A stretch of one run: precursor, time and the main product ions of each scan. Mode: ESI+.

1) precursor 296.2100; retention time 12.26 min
140.1710|4; 180.1619|3; 222.1445|14; 223.1273|21; 224.2158|3; 236.2323|8; 237.2097|3; 260.2933|5; 261.2547|5; 268.2188|4; 278.2052|57; 279.2039|100

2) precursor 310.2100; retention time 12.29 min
138.1174|4; 140.1699|4; 149.1592|5; 152.1032|7; 164.0968|3; 170.1180|61; 190.1375|3; 210.1806|5; 213.2037|11; 221.1786|13; 222.1041|31; 226.2352|5; 232.2599|3; 236.2148|10; 247.2560|4; 253.1841|24; 254.2610|73; 260.2527|5; 265.2891|7; 275.2979|3; 277.2633|8; 278.2760|46; 282.3358|9; 291.3217|9; 292.2379|100; 293.2370|13

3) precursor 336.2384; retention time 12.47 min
235.2125|12; 266.2292|11; 291.1742|100; 304.3332|14; 318.2589|57; 319.2924|7

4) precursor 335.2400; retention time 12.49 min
119.0701|5; 217.1344|4; 223.0739|3; 233.1048|4; 265.1573|34; 303.2393|47; 317.2092|100; 318.1681|3

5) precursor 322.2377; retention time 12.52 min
95.0855|45; 109.1011|100; 121.0885|60; 123.1173|53; 137.1339|30; 149.0595|36; 150.0101|25; 198.1489|44; 216.9524|31; 223.2077|28; 269.9715|32; 294.2776|58; 304.2613|86

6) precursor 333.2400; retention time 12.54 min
123.1062|3; 149.1105|4; 195.1684|5; 205.1976|5; 211.1568|9; 245.1484|7; 255.1961|13; 259.2345|5; 263.2451|6; 265.1516|5; 273.1949|28; 275.1810|5; 277.0645|7; 287.2472|6; 291.2756|3; 297.2601|6; 315.2025|100; 316.2249|8

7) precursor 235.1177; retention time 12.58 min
83.0782|3; 109.1093|5; 121.1083|3; 135.1553|11; 149.0755|9; 151.0690|13; 165.1783|12; 175.1888|7; 177.1219|7; 179.0741|100; 193.1556|9; 217.2321|76

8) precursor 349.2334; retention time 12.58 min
109.1427|3; 123.1236|3; 135.9652|7; 136.9749|4; 140.0712|3; 149.0929|14; 167.0650|4; 191.0929|5; 195.1423|4; 199.1510|46; 203.1923|5; 207.1817|4; 247.1407|9; 251.0329|3; 257.2815|4; 265.1799|4; 275.2638|5; 289.2685|3; 291.3348|10; 293.2014|12; 303.3204|8; 304.1695|4; 307.3207|5; 313.3662|8; 317.2233|6; 321.3933|4; 331.2465|100; 332.2906|13

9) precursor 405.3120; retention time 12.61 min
149.1418|3; 151.1263|5; 169.1381|32; 170.1411|100; 171.0080|4; 219.1759|11; 220.1198|10; 237.2108|5; 238.1816|4; 331.2672|4; 332.2713|31; 345.2474|3; 347.2690|8; 348.3735|4; 349.1603|23; 359.2690|4; 369.3151|4; 373.1913|5; 386.3395|4; 387.3422|43; 388.3272|4

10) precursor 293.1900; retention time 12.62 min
109.0546|6; 113.1328|4; 123.1335|5; 125.1123|4; 127.1092|5; 131.0403|7; 137.1623|8; 149.1480|6; 165.1383|6; 167.0977|6; 179.1240|8; 195.1530|6; 209.1853|7; 219.2384|7; 221.2345|11; 223.2115|9; 233.1854|21; 236.2296|5; 237.1256|21; 239.2712|5; 247.0472|9; 249.2291|6; 250.2119|5; 251.1725|4; 257.1339|14; 265.3029|7; 275.2458|100; 276.2643|5

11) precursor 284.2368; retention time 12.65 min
85.1090|4; 113.0481|3; 123.0717|4; 140.0521|4; 151.1467|4; 153.1546|5; 154.0750|21; 181.1627|4; 186.1320|11; 209.1910|4; 222.1214|4; 224.0867|4; 225.1617|8; 226.1540|8; 227.1093|4; 228.1592|6; 237.2350|9; 238.1386|8; 239.1688|6; 242.1950|10; 247.2565|6; 248.2574|11; 252.2772|5; 253.3139|7; 256.2682|100; 265.1866|26; 266.2032|87; 267.1961|65

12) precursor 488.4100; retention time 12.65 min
140.1433|16; 141.1465|1; 222.1460|2; 300.2776|2; 300.7789|1; 334.2713|3; 348.2881|1; 349.2673|1; 374.3037|1; 375.2800|1; 376.2705|10; 460.4119|1; 488.4048|100

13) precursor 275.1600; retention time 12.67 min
135.0644|10; 149.0710|21; 153.1096|8; 165.1375|4; 175.1679|8; 177.1193|8; 179.1295|3; 187.2011|7; 189.1713|8; 191.1845|12; 201.1198|10; 203.1427|9; 205.1507|15; 215.1803|8; 217.1555|17; 219.1664|33; 229.1777|16; 231.2726|13; 233.1467|19; 239.1721|7; 247.2630|13; 257.2240|100; 258.2127|6

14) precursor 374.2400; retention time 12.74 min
98.0734|36; 99.0779|10; 114.0598|3; 138.0901|10; 140.0890|3; 170.1482|23; 171.1170|14; 185.0760|7; 204.1490|5; 216.1803|5; 276.2543|14; 277.2169|18; 290.2374|5; 293.2451|9; 300.2346|5; 311.2562|9; 314.2842|8; 315.3290|4; 316.3220|21; 317.3172|35; 318.2670|7; 329.3673|9; 338.3321|8; 339.3018|8; 342.3276|3; 355.3825|59; 356.3367|100; 357.2709|15

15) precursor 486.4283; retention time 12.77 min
140.0717|12; 347.3112|24; 348.2753|5; 373.3047|10; 374.3287|100; 375.2706|9; 405.4409|3; 422.4924|4; 423.4161|6; 426.3345|4; 430.7711|18; 441.3528|9; 468.3354|11; 469.2867|10; 486.4272|16

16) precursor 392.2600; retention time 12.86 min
290.1815|5; 306.1810|24; 307.1846|71; 308.1922|100; 364.2477|3; 374.2435|45

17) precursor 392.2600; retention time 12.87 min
289.2297|9; 290.2372|7; 306.2458|10; 307.2441|34; 308.2518|30; 374.3148|100; 375.0548|6

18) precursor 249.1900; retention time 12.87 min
107.0493|13; 109.1012|28; 119.0492|5; 121.0646|6; 123.0802|7; 125.0960|5; 133.0647|7; 135.0804|100; 147.0804|20; 149.0596|11; 149.0960|46; 150.0634|4; 151.0754|59; 161.0962|13; 163.1117|17; 165.0909|18; 175.1118|73; 177.0910|25; 177.1273|10; 178.0943|60; 179.1068|42; 189.1277|13; 191.1436|4; 193.1224|34; 202.1308|7; 204.1469|7; 230.1622|14; 231.1755|31

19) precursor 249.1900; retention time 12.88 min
109.0533|9; 123.1450|3; 132.1161|9; 135.0680|18; 137.1282|3; 149.0833|12; 151.0905|6; 161.1393|6; 163.1629|4; 165.1700|4; 175.0847|20; 176.1564|5; 177.0636|10; 178.0637|16; 179.0814|29; 189.0782|8; 191.1511|9; 192.1340|5; 193.1082|20; 203.1292|5; 204.1794|4; 205.1636|6; 207.1063|6; 221.2142|5; 230.1822|12; 231.1570|100; 232.1265|4

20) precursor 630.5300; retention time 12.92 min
140.0756|4; 476.5562|5; 490.4333|19; 491.4465|54; 502.4574|6; 516.4678|5; 517.4999|49; 518.4437|100; 519.2783|3; 613.5414|5

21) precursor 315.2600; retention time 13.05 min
101.0970|8; 138.0017|31; 140.1526|25; 149.0336|18; 156.1519|12; 175.0674|11; 187.1868|8; 193.1978|14; 201.0927|9; 203.1129|7; 217.1750|8; 229.2489|8; 231.1019|13; 237.0197|6; 241.2093|6; 245.2037|9; 250.8987|50; 255.2552|10; 257.1739|32; 259.2686|40; 269.2003|18; 270.9497|39; 272.0809|6; 273.1727|20; 279.0051|50; 287.1886|26; 296.3040|8; 297.1788|100

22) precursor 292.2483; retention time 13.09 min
83.0783|7; 85.1172|15; 109.1502|7; 111.1431|6; 113.0431|52; 131.0336|100; 165.2166|3; 169.1502|47; 170.1553|50; 171.1849|3; 191.2473|4; 221.2174|4; 222.2497|4; 236.2896|6; 247.2704|8; 264.0503|19; 274.3009|56; 275.2694|6

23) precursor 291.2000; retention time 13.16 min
109.0851|11; 123.1210|5; 141.1061|4; 149.0587|6; 151.1454|10; 163.1243|6; 165.0976|6; 169.1053|100; 177.1239|6; 189.1039|3; 191.0981|3; 193.1526|3; 217.1591|4; 233.1748|6; 235.1414|10; 245.1732|6; 249.1910|6; 272.2282|3; 273.2273|60

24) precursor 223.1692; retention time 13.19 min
95.1215|7; 96.9857|4; 107.0637|3; 111.1460|5; 113.0732|5; 123.0260|7; 127.1493|5; 137.0976|6; 139.1487|17; 147.1078|9; 149.0177|9; 153.1862|20; 165.2155|21; 167.1821|10; 177.1780|18; 187.1707|12; 205.2200|100; 207.0933|6

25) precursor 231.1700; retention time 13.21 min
107.0493|6; 109.1013|25; 121.0651|4; 123.1170|3; 133.0649|14; 135.0805|45; 147.0804|28; 149.0962|18; 161.0961|41; 161.1327|5; 173.0965|7; 175.0768|3; 175.1118|100; 175.1478|8; 189.1275|63; 202.1313|7; 203.1070|6; 203.1434|16

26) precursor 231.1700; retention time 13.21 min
107.0968|3; 109.1027|37; 121.0672|7; 133.1297|6; 135.0735|38; 147.0748|14; 149.0712|24; 161.0638|33; 173.0561|5; 174.9213|100; 189.1519|29; 203.2150|8; 213.1089|11

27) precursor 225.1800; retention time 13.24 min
71.1042|7; 95.0949|9; 99.1368|3; 109.1270|22; 111.1367|11; 113.0631|4; 123.1272|64; 124.1545|4; 125.0922|9; 127.0898|16; 137.1341|21; 141.1542|15; 151.1065|24; 155.1141|9; 165.1759|9; 169.1676|12; 179.1637|75; 182.1758|8; 183.1506|7; 189.1297|12; 197.0579|4; 207.2013|100; 208.1233|10

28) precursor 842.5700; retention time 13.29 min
90.0631|17; 91.0639|4; 117.0907|4; 121.0648|20; 122.0682|8; 131.0703|11; 133.0858|100; 134.0892|26; 135.0899|4; 147.0803|19; 148.0838|7; 149.0962|7; 163.1120|4; 165.0909|15; 166.0947|7; 175.0960|5; 177.1120|16; 178.1158|6; 191.1073|4; 209.1174|4; 227.2006|11; 233.1900|41; 234.1932|30; 235.1960|9; 259.2048|5; 277.2163|47; 278.2195|42; 279.2226|15

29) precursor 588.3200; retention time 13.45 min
133.0647|6; 135.0803|37; 136.0838|19; 173.0962|4; 285.1483|10; 286.1519|16; 287.1544|9; 325.1801|8; 326.1830|14; 327.1861|11; 420.2252|3; 421.2280|5; 571.2963|100

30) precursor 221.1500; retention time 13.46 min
118.9837|2; 121.0648|2; 123.0442|2; 133.0646|1; 135.0804|5; 147.0804|2; 149.0961|40; 151.0754|47; 161.0961|4; 163.1118|3; 165.0545|3; 165.0911|5; 175.1117|2; 177.1275|12; 179.1068|5; 203.1430|3; 221.1534|100

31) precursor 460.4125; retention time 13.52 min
135.1486|3; 140.1253|10; 321.3024|31; 338.1314|6; 347.2699|10; 348.3550|100; 349.3929|7; 397.4489|4; 403.2874|6; 404.2919|26; 415.3238|5; 416.3878|11; 442.4089|11; 443.3430|11

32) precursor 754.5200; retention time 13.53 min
90.0631|14; 91.0640|4; 121.0648|17; 122.0682|7; 131.0702|9; 133.0859|100; 134.0893|24; 135.0899|7; 147.0804|12; 148.0838|6; 149.0961|5; 165.0911|15; 166.0942|9; 175.0965|4; 177.1121|17; 178.1155|7; 191.1067|5; 209.1176|4; 210.1212|3; 227.2007|7; 233.1902|30; 234.1935|26; 235.1966|11; 259.2063|4; 260.2083|4; 277.2165|41; 278.2196|43; 279.2225|18

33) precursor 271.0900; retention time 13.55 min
123.1292|6; 137.1419|5; 149.1413|6; 156.1969|4; 163.2036|6; 169.1628|5; 175.0908|5; 191.1268|6; 197.0698|10; 201.1139|11; 207.2292|5; 211.1981|12; 212.2153|5; 213.1005|8; 215.1236|24; 217.1801|5; 224.1317|5; 225.1341|35; 227.2650|8; 228.2215|4; 229.1753|16; 234.2221|12; 235.1984|36; 236.2259|4; 243.2525|21; 252.2037|17; 253.1891|100; 254.3191|11

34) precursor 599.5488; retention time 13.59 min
140.0955|4; 348.3354|5; 460.4655|63; 486.5469|11; 487.5176|100

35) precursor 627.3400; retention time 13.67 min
184.2215|6; 292.1992|7; 326.2531|7; 376.3583|6; 426.3483|9; 472.5382|12; 473.5349|8; 488.4760|13; 509.5666|6; 514.6166|7; 515.4597|100; 516.0929|8; 541.6335|12; 553.4987|13; 554.4943|7; 555.5803|6; 564.5148|11; 567.4695|17; 569.2349|9; 570.4571|11; 582.5234|16; 595.4442|11; 609.4869|37; 610.4746|10; 611.5260|7; 612.6584|8; 615.9966|10; 618.7634|14

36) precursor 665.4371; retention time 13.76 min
563.4599|100; 581.4731|11; 647.5205|42; 648.5115|12

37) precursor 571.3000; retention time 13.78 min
107.0492|7; 133.0647|8; 135.0804|100; 136.0838|50; 137.0867|5; 173.0961|10; 174.0994|8; 285.1485|12; 286.1517|16; 287.1540|8; 325.1794|8; 326.1831|16; 327.1858|10

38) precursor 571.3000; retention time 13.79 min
135.0081|58; 136.0146|22; 148.9560|8; 173.1118|8; 196.0892|10; 265.0664|25; 266.1252|27; 267.0916|6; 283.1674|11; 284.1883|11; 285.1264|76; 286.1249|88; 287.1369|24; 325.1805|60; 326.1548|100; 327.1631|66; 328.2083|49; 329.1668|20; 458.2715|19; 459.3736|13; 476.3759|7; 511.5034|11; 513.4689|10; 526.4532|7; 539.3544|8; 552.3998|11; 553.3912|33; 554.5040|11

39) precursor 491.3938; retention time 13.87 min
225.1274|3; 337.3104|17; 378.3217|14; 379.2932|100; 384.7661|6; 392.3918|8; 415.3517|4; 431.4197|3; 433.3855|7; 473.3690|14; 482.4746|23

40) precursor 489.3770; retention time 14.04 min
140.1070|7; 223.1302|23; 305.2087|3; 335.2556|30; 377.2537|62; 417.3334|4; 474.3551|3; 489.3788|100

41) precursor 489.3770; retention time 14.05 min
223.0894|4; 335.2586|18; 376.3318|5; 377.2880|100; 417.3819|5; 433.1753|8; 471.3013|19; 474.4020|7

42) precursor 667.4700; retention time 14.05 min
90.0630|18; 91.0636|8; 121.0648|20; 122.0681|9; 133.0859|100; 134.0891|44; 135.0900|16; 147.0801|12; 148.0831|7; 165.0910|18; 166.0939|12; 177.1123|21; 178.1153|13; 227.1999|18; 228.2033|7; 233.1897|22; 234.1934|31; 235.1964|18; 277.2163|28; 278.2192|50; 279.2227|31; 280.2248|14; 341.1074|7; 379.1206|10; 397.1318|9; 607.2370|35; 625.2458|16; 667.4799|8

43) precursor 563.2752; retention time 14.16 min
195.1330|7; 369.3055|8; 423.4809|8; 430.3593|9; 449.4170|9; 450.4008|87; 451.3757|67; 469.4948|8; 476.4289|13; 478.3687|10; 487.4875|14; 489.3944|7; 500.5674|8; 503.4641|17; 504.3680|9; 505.4288|53; 506.5746|12; 517.4106|20; 518.3482|86; 519.2767|9; 526.8524|8; 527.5298|16; 528.4919|11; 531.4951|10; 544.5099|26; 545.4968|100; 546.5244|28; 554.2723|11

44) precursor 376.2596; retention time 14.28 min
109.1497|3; 177.2098|3; 195.1550|10; 196.2404|13; 236.2836|3; 238.2046|4; 264.1777|28; 278.2935|3; 282.2675|4; 292.2437|11; 293.3279|23; 302.2744|17; 313.3478|8; 316.3194|4; 318.3594|4; 320.3059|9; 330.3270|6; 331.3312|11; 333.3732|5; 334.3080|14; 340.3223|4; 344.3505|4; 348.3567|5; 357.3078|8; 358.3112|100; 359.2541|23

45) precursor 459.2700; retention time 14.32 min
347.1405|12; 403.2031|100; 459.2652|19

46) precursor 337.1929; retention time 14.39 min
109.1242|4; 123.0865|5; 149.1431|5; 165.0745|4; 177.1625|4; 179.1229|4; 189.2125|4; 191.1867|5; 193.1801|3; 209.1463|7; 211.1308|3; 215.1584|8; 223.2815|4; 225.1224|7; 235.1440|4; 263.2259|5; 277.2611|6; 279.2192|9; 281.1390|71; 292.2678|6; 293.2845|3; 301.2794|13; 305.2775|5; 309.1533|52; 318.3809|4; 319.2464|100

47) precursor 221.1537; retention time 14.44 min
81.1046|14; 99.0884|7; 109.0970|5; 123.0797|8; 124.1683|8; 135.0938|4; 137.1348|12; 147.0378|7; 149.1650|4; 151.1438|16; 161.1151|14; 163.1636|8; 164.1584|3; 165.1190|19; 177.1412|6; 179.1259|8; 193.1817|7; 203.1036|100

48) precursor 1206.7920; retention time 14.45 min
121.0642|14; 131.0705|11; 133.0859|100; 147.0803|22; 149.0954|10; 154.1239|6; 159.8821|5; 163.1131|6; 165.0914|8; 175.0955|11; 177.1121|19; 183.1915|6; 187.9265|7; 237.2634|6; 247.2048|62; 281.1925|5; 281.2054|4; 291.2319|45; 414.8874|6; 566.6254|6; 672.4054|6; 793.7902|5; 946.9993|6; 971.9556|5; 1015.6831|6; 1075.3367|5; 1160.5588|7; 1169.6852|6

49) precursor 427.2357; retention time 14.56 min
123.1146|5; 129.0583|8; 185.1344|7; 249.1620|5; 269.1447|46; 283.1599|7; 286.2920|9; 287.2849|12; 315.1954|21; 321.2890|4; 325.3044|5; 341.2535|5; 353.3630|9; 355.2877|4; 363.2333|6; 364.3092|6; 367.0566|16; 369.3669|15; 371.2953|11; 380.2846|6; 381.2275|18; 382.3016|27; 391.3863|12; 395.2406|11; 408.4126|23; 409.2923|100; 410.2827|23; 418.2091|5

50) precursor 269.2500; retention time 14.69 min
95.1089|4; 99.0654|4; 109.1105|26; 111.1181|4; 123.1137|31; 127.1195|36; 137.1481|17; 149.1432|8; 151.1401|9; 163.1203|10; 165.1820|7; 167.1543|4; 177.2127|7; 191.1441|11; 193.1875|5; 207.2205|4; 209.1604|3; 213.0768|8; 225.2382|8; 233.2391|100; 251.2283|54

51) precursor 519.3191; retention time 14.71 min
100.0757|4; 124.1119|2; 136.0523|16; 162.0761|1; 170.1539|2; 182.1539|2; 184.1694|4; 202.1070|2; 218.1304|3; 302.1958|2; 379.1991|4; 383.2535|6; 419.2303|34; 425.3002|1; 453.3318|3; 456.3186|8; 483.3422|13; 519.3195|100

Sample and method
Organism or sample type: Homo sapiens
Acquired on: LTQ Orbitrap Velos
Study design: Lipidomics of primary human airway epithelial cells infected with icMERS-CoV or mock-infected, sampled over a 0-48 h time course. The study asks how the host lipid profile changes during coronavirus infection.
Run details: material: primary human airway epithelial cells; treatment: mock infection; time: 36 h; method: lipidomics LC-MS/MS positive mode, HSS T3 column, LTQ Orbitrap Velos
Title: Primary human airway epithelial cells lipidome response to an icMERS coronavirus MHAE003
